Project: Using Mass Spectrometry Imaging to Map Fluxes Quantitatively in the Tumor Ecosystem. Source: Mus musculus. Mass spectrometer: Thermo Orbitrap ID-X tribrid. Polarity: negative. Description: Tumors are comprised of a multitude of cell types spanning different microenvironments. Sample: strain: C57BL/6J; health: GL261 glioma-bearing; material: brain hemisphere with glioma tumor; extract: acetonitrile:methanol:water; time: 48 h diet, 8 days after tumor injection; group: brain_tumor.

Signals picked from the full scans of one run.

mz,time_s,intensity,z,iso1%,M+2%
210.088,375,5.0e3,-,-,-
281.248,375,4.4e3,-,-,-
76.520,375,4.1e3,-,-,-
99.020,375,3.7e3,-,-,-
235.046,375,3.5e3,-,-,-
228.099,375,3.5e3,-,-,-
84.009,375,2.6e3,-,-,-
165.040,375,2.3e3,-,-,-
113.024,375,2.2e3,-,-,-
93.035,375,1.8e3,-,-,-
408.185,376,2.9e4,-,-,-
793.172,376,2.4e4,1,33,-
403.149,376,2.2e4,-,-,-
85.029,376,1.7e4,-,-,-
670.324,376,1.6e4,-,-,-
152.532,376,1.4e4,-,-,-
744.232,376,1.3e4,-,-,-
173.009,376,1.1e4,-,-,-
299.097,376,1.0e4,-,-,-
306.060,376,8.7e3,-,-,-
74.991,376,7.2e3,-,-,-
337.078,376,7.1e3,-,-,-
254.078,376,6.5e3,-,-,-
159.030,376,6.4e3,-,-,-
125.900,376,5.9e3,-,-,-
93.009,376,3.1e3,-,-,-
142.051,376,2.6e3,-,-,-
168.028,378,1.6e4,-,-,-
293.099,378,1.3e4,-,-,-
277.115,378,1.2e4,-,-,-
127.051,378,1.2e4,-,-,-
123.902,378,1.1e4,-,-,-
73.568,378,6.1e3,-,-,-
73.567,378,3.6e3,-,-,-
82.030,378,2.5e3,-,-,-
169.014,378,2.4e3,-,-,-
140.986,378,2.3e3,-,-,-
809.159,380,2.7e4,-,-,-
147.043,380,2.3e4,-,-,-
144.067,380,1.2e4,-,-,-
540.056,380,1.2e4,-,-,-
96.977,380,1.0e4,-,-,-
146.056,380,9.2e3,-,-,-
810.152,380,8.2e3,-,-,-
146.038,380,7.5e3,-,-,-
146.035,380,5.6e3,-,-,-
71.014,380,5.5e3,-,-,-
108.012,381,2.1e4,-,-,-
231.062,381,1.2e4,-,-,-
121.041,381,6.7e3,-,-,-
146.041,383,3.1e4,-,-,-
189.040,383,8.2e3,-,-,-
146.054,383,6.5e3,-,-,-
183.971,383,3.7e3,-,-,-
331.055,383,2.4e3,-,-,-
103.003,385,1.3e4,-,-,-
84.045,387,2.2e3,-,-,-
111.009,387,2.2e3,-,-,-
146.063,388,2.7e4,1,17,-
314.098,388,2.5e4,-,-,-
130.049,388,2.0e4,-,-,-
93.001,388,1.6e4,-,-,-
96.977,388,1.1e4,-,-,-
156.946,388,9.5e3,-,-,-
808.175,388,5.4e3,-,-,-
80.965,388,3.8e3,-,-,-
187.025,388,2.7e3,-,-,-
109.040,388,1.8e3,-,-,-
115.003,390,2.1e4,-,-,-
147.066,390,1.8e4,-,-,-
156.030,390,1.8e4,1,19,-
112.040,390,1.6e4,-,-,-
101.072,390,9.1e3,-,-,-
82.030,390,3.5e3,-,-,-
78.958,392,3.3e4,-,-,-
133.033,392,2.0e4,1,17,-
77.970,392,6.5e3,-,-,-
174.095,392,4.9e3,-,-,-
113.035,392,3.7e3,-,-,-
95.980,394,2.0e4,-,-,-
173.494,394,2.0e4,-,-,-
156.946,394,1.3e4,-,-,-
126.905,394,9.2e3,-,-,-
715.223,394,5.0e3,-,-,-
173.355,394,5.0e3,-,-,-
142.051,394,4.2e3,-,-,-
84.009,394,3.1e3,-,-,-
97.041,394,1.9e3,-,-,-
196.023,395,1.8e4,-,-,-
168.043,395,1.2e4,-,-,-
71.014,395,1.1e4,-,-,-
228.064,395,1.0e4,-,-,-
122.985,395,7.0e3,-,-,-
92.022,395,6.4e3,-,-,-
329.060,395,5.2e3,-,-,-
95.962,395,5.0e3,-,-,-
116.072,395,4.8e3,-,-,-
178.051,395,3.1e3,-,-,-
86.025,395,2.1e3,-,-,-
371.072,397,3.1e4,1,18,-
